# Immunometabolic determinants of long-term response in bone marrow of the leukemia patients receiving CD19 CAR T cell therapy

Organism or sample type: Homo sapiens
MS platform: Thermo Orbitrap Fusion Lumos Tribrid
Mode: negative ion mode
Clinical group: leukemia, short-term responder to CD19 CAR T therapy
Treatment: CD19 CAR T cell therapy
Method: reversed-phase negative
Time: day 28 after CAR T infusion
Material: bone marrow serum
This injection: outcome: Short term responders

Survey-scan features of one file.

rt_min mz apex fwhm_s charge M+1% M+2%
12.60 389.023 3.2e5 3 - - -
12.64 400.987 7.4e5 32 - - -
12.64 298.157 4.3e5 7 - - -
12.64 212.998 3.7e5 7 - - -
12.64 369.035 3.2e5 2 - - -
12.66 557.025 1.0e6 36 - - -
12.66 398.990 8.6e5 71 - - -
12.66 362.989 7.3e5 29 - - -
12.66 525.037 4.3e5 19 - - -
12.66 515.034 3.5e5 7 - - -
12.67 413.005 1.3e6 54 - - -
12.67 415.002 1.3e6 70 - - -
12.67 477.018 1.2e6 47 - - -
12.67 436.987 1.2e6 54 - - -
12.67 561.037 1.1e6 33 - - -
12.67 527.015 1.1e6 36 - - -
12.67 575.016 9.9e5 27 - - -
12.67 372.991 9.4e5 65 - - -
12.67 396.992 9.4e5 69 - - -
12.67 509.024 9.4e5 57 - - -
12.67 491.016 9.2e5 55 - - -
12.67 425.005 9.1e5 47 - - -
12.67 627.030 9.0e5 14 - - -
12.67 387.007 8.7e5 132 - - -
12.67 589.032 7.2e5 27 - - -
12.67 541.031 7.1e5 31 - - -
12.67 439.021 7.0e5 48 - - -
12.67 671.036 6.9e5 26 - - -
12.67 591.029 6.0e5 24 - - -
12.67 474.984 5.9e5 27 - - -
12.67 404.981 5.8e5 70 - - -
12.67 581.045 5.7e5 23 - - -
12.67 378.983 5.4e5 35 - - -
12.67 236.996 5.4e5 37 - - -
12.67 330.982 5.3e5 23 - - -
12.67 394.977 5.3e5 29 - - -
12.67 625.051 4.1e5 27 - - -
12.67 531.047 3.6e5 26 - - -
12.68 525.019 1.1e6 39 - - -
12.68 427.003 9.3e5 67 - - -
